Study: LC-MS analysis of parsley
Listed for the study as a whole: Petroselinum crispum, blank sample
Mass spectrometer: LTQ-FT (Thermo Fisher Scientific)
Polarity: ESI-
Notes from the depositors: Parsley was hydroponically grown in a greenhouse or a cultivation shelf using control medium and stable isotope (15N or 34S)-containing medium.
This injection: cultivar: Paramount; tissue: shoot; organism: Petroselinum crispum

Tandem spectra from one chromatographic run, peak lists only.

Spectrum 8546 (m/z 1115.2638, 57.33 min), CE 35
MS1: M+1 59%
757.4821:999 / 1073.4250:403

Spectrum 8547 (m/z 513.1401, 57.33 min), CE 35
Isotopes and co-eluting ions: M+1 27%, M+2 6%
162.9851:479 / 325.1998:35 / 349.1019:999 / 367.2156:23 / 469.2831:348

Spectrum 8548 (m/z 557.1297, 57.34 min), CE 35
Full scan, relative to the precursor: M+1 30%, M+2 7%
471.2258:32 / 513.1029:999 / 514.2010:58

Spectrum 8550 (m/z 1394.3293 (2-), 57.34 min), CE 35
431.1159:290 / 830.4580:378 / 962.2496:210 / 1141.2190:406 / 1350.9580:999

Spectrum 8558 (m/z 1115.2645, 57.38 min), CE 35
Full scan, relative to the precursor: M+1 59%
335.2153:771 / 373.0901:714 / 1028.4318:999 / 1097.4688:534

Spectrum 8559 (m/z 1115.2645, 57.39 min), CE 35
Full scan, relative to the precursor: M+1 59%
445.8969:110 / 540.1165:97 / 558.2318:59 / 600.5370:114 / 628.2819:127 / 665.3228:136
998.6392:59 / 1027.1168:147 / 1028.2715:999 / 1056.2622:189 / 1066.1301:182 / 1071.8577:186
1072.5658:131 / 1098.0396:160

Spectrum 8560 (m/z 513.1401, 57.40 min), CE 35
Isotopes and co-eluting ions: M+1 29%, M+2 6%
163.0403:432 / 187.0156:21 / 325.1640:60 / 349.2047:999 / 367.1403:22 / 469.1788:331

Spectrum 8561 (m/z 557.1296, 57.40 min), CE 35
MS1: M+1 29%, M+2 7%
471.2677:24 / 513.1098:999 / 514.1996:50

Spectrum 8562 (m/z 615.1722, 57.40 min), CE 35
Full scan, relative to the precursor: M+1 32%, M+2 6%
307.1047:170 / 325.1365:73 / 349.1223:92 / 389.1787:39 / 425.1658:109 / 427.2597:485
451.1118:214 / 469.1553:999 / 471.2200:818 / 509.2681:176 / 513.1356:238 / 553.1995:187
571.3001:54

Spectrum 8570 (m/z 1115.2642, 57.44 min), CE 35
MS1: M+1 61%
539.4344:800 / 683.2814:459 / 693.8760:301 / 764.5449:999

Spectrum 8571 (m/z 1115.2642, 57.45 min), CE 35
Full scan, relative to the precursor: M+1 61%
402.6682:57 / 446.1823:63 / 513.0326:45 / 558.2677:68 / 590.1595:106 / 640.9792:25
808.3494:83 / 873.5413:49 / 875.4774:48 / 896.4259:43 / 939.3350:48 / 1027.1840:548
1028.2749:999 / 1029.2747:29 / 1071.1228:708 / 1071.8743:641 / 1072.5952:65 / 1083.4229:68

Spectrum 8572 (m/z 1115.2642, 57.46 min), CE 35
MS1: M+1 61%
557.4278:75 / 667.6964:69 / 787.5524:366 / 805.0214:75 / 843.2640:62 / 865.4740:335
911.2649:239 / 955.4270:125 / 959.4696:68 / 964.3840:106 / 1028.9901:999 / 1072.7996:514
1085.1921:132 / 1089.1443:143 / 1104.6469:92

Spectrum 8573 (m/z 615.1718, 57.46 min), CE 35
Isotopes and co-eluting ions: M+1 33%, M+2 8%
307.1162:164 / 325.1204:65 / 349.1182:91 / 367.1044:25 / 389.2067:53 / 425.2035:98
427.1742:464 / 451.2014:219 / 469.2476:999 / 471.1450:741 / 509.2924:179 / 513.1229:257
553.1391:168 / 571.0060:58 / 597.2780:21

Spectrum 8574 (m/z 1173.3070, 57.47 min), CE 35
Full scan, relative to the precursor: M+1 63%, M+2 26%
449.6649:36 / 462.4073:90 / 481.8863:42 / 527.3508:49 / 555.1223:61 / 571.4985:38
614.9193:134 / 677.0167:50 / 872.9366:67 / 922.8430:80 / 964.8131:185 / 977.0751:67
997.0797:51 / 1054.3839:48 / 1067.0188:36 / 1084.9723:106 / 1086.7124:66 / 1129.0529:999

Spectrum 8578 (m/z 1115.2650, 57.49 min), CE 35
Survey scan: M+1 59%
403.0227:54 / 446.0691:79 / 454.9713:22 / 641.0449:33 / 659.5213:44 / 789.1293:41
908.3726:28 / 956.0782:27 / 971.7384:21 / 1027.3492:410 / 1028.2712:999 / 1029.4829:46
1030.3164:34 / 1043.3960:36 / 1071.2474:232 / 1071.9720:435 / 1072.7345:59 / 1097.2898:65

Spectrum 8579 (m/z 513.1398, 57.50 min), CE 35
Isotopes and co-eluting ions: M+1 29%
162.9547:558 / 164.0096:157 / 186.9941:20 / 325.1550:62 / 326.2154:39 / 349.1403:999
350.1567:793 / 367.2411:21 / 469.1988:245 / 470.2076:399

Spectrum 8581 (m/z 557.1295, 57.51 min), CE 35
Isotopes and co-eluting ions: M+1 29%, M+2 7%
473.3179:28 / 513.3017:79 / 514.3571:272 / 515.2001:999

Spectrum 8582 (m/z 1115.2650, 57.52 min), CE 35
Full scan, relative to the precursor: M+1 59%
581.1401:121 / 622.7523:76 / 645.2239:30 / 788.3017:60 / 821.1466:65 / 852.7260:37
973.6573:63 / 1003.2650:71 / 1027.2411:104 / 1029.1833:999 / 1072.8667:211 / 1073.7450:55
1087.4760:99 / 1098.7378:175

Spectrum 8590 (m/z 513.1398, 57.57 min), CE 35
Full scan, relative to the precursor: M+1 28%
162.9950:455 / 163.9880:109 / 325.1711:74 / 326.1857:28 / 349.1492:999 / 350.1985:504
367.0637:21 / 410.3229:20 / 469.1590:220 / 470.1382:269

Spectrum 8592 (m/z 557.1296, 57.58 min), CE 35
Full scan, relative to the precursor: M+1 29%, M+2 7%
472.2798:21 / 473.2112:21 / 513.2231:105 / 514.3296:698 / 515.1597:999

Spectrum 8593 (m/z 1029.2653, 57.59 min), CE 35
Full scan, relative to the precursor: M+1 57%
564.2314:21 / 699.5566:23 / 985.2438:999 / 1010.5942:28

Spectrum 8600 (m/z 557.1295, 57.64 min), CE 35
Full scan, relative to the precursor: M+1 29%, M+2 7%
471.3031:39 / 513.1286:999

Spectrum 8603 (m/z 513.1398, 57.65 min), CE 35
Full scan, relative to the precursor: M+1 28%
162.9801:583 / 164.1288:218 / 186.9670:23 / 325.1448:64 / 326.2345:43 / 349.1233:999
350.2386:895 / 367.0956:26 / 368.1879:20 / 410.3536:20 / 469.1887:203 / 470.1869:476

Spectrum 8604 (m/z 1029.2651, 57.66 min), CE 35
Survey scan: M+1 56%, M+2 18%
511.4969:41 / 656.9614:22 / 677.0395:45 / 737.8335:25 / 818.2974:23 / 985.1439:999
996.1727:23 / 1010.6917:22

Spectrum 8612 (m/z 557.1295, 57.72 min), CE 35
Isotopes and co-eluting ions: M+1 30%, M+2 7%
471.1942:31 / 513.1392:999

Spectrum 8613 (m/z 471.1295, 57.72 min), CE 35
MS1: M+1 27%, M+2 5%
145.0564:77 / 162.9569:573 / 289.1669:23 / 307.1038:999 / 325.1048:501 / 427.2683:318

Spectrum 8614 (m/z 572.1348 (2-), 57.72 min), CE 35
269.1934:46 / 307.1788:42 / 427.2369:98 / 471.1579:593 / 472.0931:92 / 473.1719:32
495.1859:83 / 539.0441:217 / 540.1288:33 / 551.4033:57 / 587.1793:168 / 605.1884:999
606.2692:101 / 629.1951:90 / 631.0891:59 / 673.1094:223 / 674.1152:34 / 981.0092:45

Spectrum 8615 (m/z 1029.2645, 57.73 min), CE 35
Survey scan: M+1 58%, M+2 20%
853.7462:20 / 941.1046:26 / 943.0217:21 / 985.0933:999

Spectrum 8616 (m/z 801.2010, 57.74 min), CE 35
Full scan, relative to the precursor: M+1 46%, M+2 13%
285.0617:35 / 665.1716:171 / 771.1897:690 / 783.1436:999

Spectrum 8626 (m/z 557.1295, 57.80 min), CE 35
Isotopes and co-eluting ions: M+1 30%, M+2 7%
471.2629:32 / 513.1188:999

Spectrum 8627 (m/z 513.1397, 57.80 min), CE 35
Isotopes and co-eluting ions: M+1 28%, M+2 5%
162.9946:479 / 325.1727:65 / 349.1070:999 / 367.2135:30 / 469.2024:336

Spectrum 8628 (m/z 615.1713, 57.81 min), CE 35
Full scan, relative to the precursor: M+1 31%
307.0911:196 / 325.1985:76 / 349.1477:123 / 389.2180:47 / 425.1827:131 / 427.2355:511
451.1953:268 / 469.1440:995 / 471.0974:999 / 509.2902:161 / 513.0991:231 / 553.2022:202
554.9319:37 / 571.1505:91 / 597.3262:47

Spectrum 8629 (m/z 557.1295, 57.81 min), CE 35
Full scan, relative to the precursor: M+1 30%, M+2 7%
471.2630:28 / 513.0429:999 / 514.1841:159

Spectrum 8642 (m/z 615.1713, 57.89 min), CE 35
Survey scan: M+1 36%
307.2168:200 / 325.1624:96 / 349.2141:77 / 389.2460:49 / 425.1432:94 / 427.2761:462
451.2755:203 / 469.2491:999 / 471.1346:843 / 509.2654:157 / 513.1718:233 / 553.1219:192
571.2868:65 / 597.3498:39

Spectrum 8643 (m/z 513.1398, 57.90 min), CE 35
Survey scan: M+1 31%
162.9990:440 / 325.1804:53 / 349.0629:999 / 469.1620:391

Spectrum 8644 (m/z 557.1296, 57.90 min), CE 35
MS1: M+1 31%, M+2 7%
471.0741:25 / 513.1094:999 / 514.1884:169

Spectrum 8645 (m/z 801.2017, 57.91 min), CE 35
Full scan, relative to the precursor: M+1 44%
285.1868:30 / 665.3088:159 / 771.1546:605 / 783.1863:999

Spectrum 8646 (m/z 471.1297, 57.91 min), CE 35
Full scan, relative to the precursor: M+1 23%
145.0622:71 / 162.9373:470 / 307.1717:999 / 325.2025:178 / 349.1547:21 / 350.1634:34
427.2385:354 / 453.2780:21

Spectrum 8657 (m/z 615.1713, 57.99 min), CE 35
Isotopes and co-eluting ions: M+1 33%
307.1259:187 / 325.2182:98 / 349.1082:85 / 367.1590:37 / 389.2242:41 / 425.1536:128
427.2248:441 / 451.1800:240 / 469.1716:999 / 471.1837:921 / 509.1949:199 / 513.1695:288
553.2407:173 / 571.1951:84 / 597.1316:40

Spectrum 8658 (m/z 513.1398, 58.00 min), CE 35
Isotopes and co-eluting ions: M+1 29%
163.0397:478 / 325.1677:50 / 349.1046:999 / 367.1429:28 / 469.2345:367

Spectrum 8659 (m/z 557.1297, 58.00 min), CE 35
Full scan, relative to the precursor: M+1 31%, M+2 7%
471.0355:29 / 513.0872:999 / 514.1714:219

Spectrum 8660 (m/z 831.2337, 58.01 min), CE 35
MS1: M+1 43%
587.2719:22 / 653.3973:46 / 654.5032:105 / 655.3676:58 / 787.1441:999 / 812.3035:48
813.4730:64

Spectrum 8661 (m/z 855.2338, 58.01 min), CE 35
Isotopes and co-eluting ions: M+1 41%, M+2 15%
337.0118:20 / 587.1905:49 / 605.3532:48 / 766.5410:23 / 767.2999:22 / 810.5002:68
811.2119:999 / 812.0722:21 / 836.5844:39 / 837.3407:42 / 846.3304:21

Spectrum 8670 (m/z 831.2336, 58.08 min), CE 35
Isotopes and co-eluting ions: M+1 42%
605.1403:22 / 654.3419:65 / 655.4092:82 / 769.4779:27 / 787.1411:999 / 789.5931:21
813.4828:98

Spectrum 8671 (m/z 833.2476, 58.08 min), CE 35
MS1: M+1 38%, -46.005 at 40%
587.1943:37 / 656.2909:25 / 788.6550:91 / 789.3341:999 / 791.0060:35

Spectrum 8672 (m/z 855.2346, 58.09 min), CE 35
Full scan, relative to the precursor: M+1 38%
484.1530:29 / 499.2316:20 / 587.0236:25 / 605.1834:65 / 775.0467:35 / 811.1069:999
817.0635:25 / 833.1823:33

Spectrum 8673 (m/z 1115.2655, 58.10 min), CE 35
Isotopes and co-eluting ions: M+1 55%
678.3351:31 / 1026.6025:45 / 1027.2297:999 / 1028.9467:53 / 1070.9547:201

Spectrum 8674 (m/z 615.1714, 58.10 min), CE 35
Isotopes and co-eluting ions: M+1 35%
307.1633:104 / 308.1075:105 / 349.2224:87 / 425.4099:75 / 426.1965:80 / 427.1551:151
428.2572:424 / 451.1100:83 / 452.1581:183 / 469.1741:339 / 470.1851:750 / 471.1957:336
472.2300:999 / 510.3572:132 / 513.2037:106 / 514.2087:272 / 554.1870:254 / 572.2861:118

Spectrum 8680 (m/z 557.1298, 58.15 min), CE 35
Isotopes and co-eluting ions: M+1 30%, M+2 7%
349.2520:21 / 471.1339:32 / 513.1086:999

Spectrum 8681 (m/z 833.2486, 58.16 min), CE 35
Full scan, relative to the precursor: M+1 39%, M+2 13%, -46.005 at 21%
788.6359:113 / 789.2453:999 / 814.4193:65

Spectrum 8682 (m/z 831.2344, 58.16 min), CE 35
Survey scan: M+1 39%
507.4822:21 / 537.0802:21 / 563.7029:22 / 605.2682:21 / 613.4941:23 / 637.4360:45
655.1129:169 / 729.5292:28 / 745.4326:28 / 769.3516:76 / 787.1887:999 / 801.2573:82
812.7213:91 / 813.4087:180

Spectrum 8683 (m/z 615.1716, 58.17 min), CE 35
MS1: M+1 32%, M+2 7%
307.1184:88 / 308.2424:67 / 325.1353:46 / 326.2993:51 / 426.2009:50 / 427.3174:119
428.3031:275 / 451.2684:58 / 452.2285:138 / 469.2733:273 / 470.2623:637 / 471.1859:290
472.2125:999 / 510.2752:134 / 514.2217:216 / 543.7622:50 / 554.1601:160 / 572.1063:59

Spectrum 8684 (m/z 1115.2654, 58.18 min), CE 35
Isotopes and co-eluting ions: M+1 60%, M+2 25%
1027.1212:999 / 1029.1664:21 / 1049.0444:37 / 1070.2902:27 / 1070.9707:175

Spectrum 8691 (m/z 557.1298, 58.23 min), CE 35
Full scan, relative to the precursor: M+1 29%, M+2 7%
471.2817:37 / 513.1274:999

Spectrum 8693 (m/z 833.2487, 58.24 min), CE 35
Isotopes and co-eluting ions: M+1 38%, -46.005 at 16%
789.3029:999 / 801.2896:28 / 803.2402:54 / 814.4307:34 / 815.2693:81

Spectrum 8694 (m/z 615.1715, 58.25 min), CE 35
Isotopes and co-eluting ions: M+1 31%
307.1338:136 / 308.2267:106 / 325.2089:54 / 349.1514:49 / 350.0483:50 / 427.2460:127
428.1450:350 / 451.2044:89 / 452.2373:89 / 469.1680:284 / 470.2188:762 / 471.3407:496
472.1725:999 / 510.3007:92 / 513.1150:56 / 514.2199:301 / 554.1152:183 / 572.2048:63

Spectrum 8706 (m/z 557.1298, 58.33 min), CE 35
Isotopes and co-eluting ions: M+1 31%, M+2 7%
349.1989:23 / 471.1251:30 / 513.1006:999

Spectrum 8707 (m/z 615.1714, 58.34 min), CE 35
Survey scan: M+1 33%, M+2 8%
307.1858:152 / 325.1566:63 / 349.1127:62 / 389.2334:37 / 425.2184:63 / 427.1945:288
451.1336:112 / 469.1397:524 / 471.1553:999 / 509.2737:73 / 513.1453:176 / 543.2375:24
553.1706:129 / 571.1865:31

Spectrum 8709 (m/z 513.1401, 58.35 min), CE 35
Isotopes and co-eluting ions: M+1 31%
162.9661:466 / 325.1191:59 / 349.1376:999 / 367.1179:32 / 469.1586:370

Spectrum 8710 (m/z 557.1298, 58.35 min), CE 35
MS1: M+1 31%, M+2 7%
471.2515:31 / 513.1775:999 / 514.2005:153

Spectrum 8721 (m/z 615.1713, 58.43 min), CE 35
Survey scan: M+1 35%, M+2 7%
307.1849:125 / 325.2169:53 / 349.1287:50 / 389.2425:26 / 425.1799:43 / 427.2719:195
451.2390:111 / 469.1834:446 / 471.1119:999 / 509.2225:70 / 513.1049:194 / 553.1814:108
571.2193:28

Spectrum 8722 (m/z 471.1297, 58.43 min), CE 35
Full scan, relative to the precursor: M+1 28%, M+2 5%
145.0229:56 / 163.0114:589 / 289.1227:33 / 307.0739:999 / 325.1929:608 / 427.1417:303

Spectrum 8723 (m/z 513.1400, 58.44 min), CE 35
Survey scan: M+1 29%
162.9736:395 / 306.1275:23 / 325.1743:76 / 349.1902:999 / 367.1113:36 / 409.2568:22
469.1089:374

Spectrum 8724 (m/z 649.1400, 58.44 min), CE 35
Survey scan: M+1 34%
211.1579:29 / 450.2861:25 / 546.3822:48 / 587.2560:24 / 588.4045:38 / 602.5997:24
605.1924:999 / 630.2509:44 / 631.3286:56

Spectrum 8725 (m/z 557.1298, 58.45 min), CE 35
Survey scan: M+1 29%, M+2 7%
471.2207:25 / 513.1528:999 / 514.1570:234 / 535.2303:44

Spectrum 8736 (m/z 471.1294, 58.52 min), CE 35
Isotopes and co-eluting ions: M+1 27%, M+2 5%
145.0632:72 / 162.9511:697 / 289.1316:33 / 307.0668:999 / 325.0945:724 / 427.1972:381

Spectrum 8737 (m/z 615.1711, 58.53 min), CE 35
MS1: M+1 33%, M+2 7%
307.1458:137 / 325.1858:77 / 349.2109:66 / 367.2384:27 / 389.3150:35 / 425.2700:47
427.2822:295 / 451.2094:141 / 469.1903:564 / 471.2362:999 / 509.2654:100 / 513.0988:177
552.7007:21 / 553.3132:97 / 571.1756:56

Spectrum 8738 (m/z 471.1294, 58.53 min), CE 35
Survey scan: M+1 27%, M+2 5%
145.0104:59 / 163.0401:700 / 164.1130:185 / 290.1907:24 / 307.1613:999 / 308.1097:493
325.0982:537 / 326.1956:322 / 427.2055:209 / 428.2301:238

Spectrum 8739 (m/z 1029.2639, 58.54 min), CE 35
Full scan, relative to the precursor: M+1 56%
821.1556:23 / 985.1208:999

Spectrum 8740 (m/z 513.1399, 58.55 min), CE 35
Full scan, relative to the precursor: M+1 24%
162.9708:461 / 306.2156:36 / 325.1819:64 / 349.2041:999 / 367.1152:34 / 469.1953:578

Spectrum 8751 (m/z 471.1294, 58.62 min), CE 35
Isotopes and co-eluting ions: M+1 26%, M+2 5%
145.0645:41 / 163.0820:642 / 289.1784:22 / 307.1445:999 / 325.1420:691 / 427.1712:359

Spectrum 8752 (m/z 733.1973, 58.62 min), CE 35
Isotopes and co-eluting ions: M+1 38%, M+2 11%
327.1113:26 / 493.2997:59 / 545.2303:47 / 557.3041:27 / 563.1804:106 / 564.2730:38
587.4904:29 / 611.4120:27 / 617.4504:27 / 643.2173:30 / 646.6897:63 / 670.1039:55
687.0258:31 / 688.3408:147 / 689.1960:999 / 711.2947:96 / 715.1060:35 / 716.0449:48

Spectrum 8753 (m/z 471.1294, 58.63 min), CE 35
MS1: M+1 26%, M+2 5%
145.0247:60 / 146.0553:33 / 162.9929:786 / 164.0997:346 / 290.2031:25 / 307.0974:819
308.1945:999 / 325.1019:593 / 326.1564:678 / 427.3358:140 / 428.2772:461

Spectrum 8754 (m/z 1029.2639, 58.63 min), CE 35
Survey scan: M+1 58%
984.5688:78 / 985.2299:999 / 1011.4237:29
